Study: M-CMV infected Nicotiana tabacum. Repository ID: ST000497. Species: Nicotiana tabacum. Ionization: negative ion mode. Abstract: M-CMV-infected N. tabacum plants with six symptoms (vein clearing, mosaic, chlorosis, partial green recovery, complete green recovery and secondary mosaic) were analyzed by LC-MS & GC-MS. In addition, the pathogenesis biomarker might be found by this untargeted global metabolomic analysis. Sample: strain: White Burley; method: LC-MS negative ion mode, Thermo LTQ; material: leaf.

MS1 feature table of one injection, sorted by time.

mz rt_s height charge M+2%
652.6 337 3.6e3 - -
729.8 337 2.3e3 - -
771.3 337 1.3e3 - -
678.5 338 5.7e3 - -
489.4 338 3.0e3 - -
627.4 338 2.6e3 - -
613.4 338 2.2e3 - -
757.2 338 2.0e3 - -
822.5 338 2.0e3 - -
730.8 338 1.8e3 - -
902.1 338 1.3e3 - -
959.1 338 1.2e3 - -
707.6 338 1.1e3 - -
765.7 338 4.8e3 1 29
691.1 338 2.1e3 - -
587.7 338 1.9e3 - -
770.8 338 1.7e3 - -
384.5 338 1.7e3 - -
726.8 338 1.5e3 - -
910.7 338 1.2e3 - -
437.4 339 5.6e3 - -
638.8 339 4.8e3 - -
341.4 339 4.2e3 - -
850.4 339 4.0e3 1 -
931.9 339 3.6e3 - -
388.8 339 2.9e3 - -
688.1 339 2.1e3 - -
695.9 339 2.1e3 - -
421.6 339 1.8e3 - -
479.5 339 1.6e3 - -
391.2 339 1.5e3 - -
439.5 339 1.1e3 - -
380.7 339 5.2e3 - -
639.3 339 4.7e3 - -
869.5 339 4.4e3 - -
890.4 339 4.3e3 - -
464.2 339 3.0e3 - -
443.4 339 2.6e3 - -
314.6 339 2.6e3 - -
457.5 339 2.2e3 - -
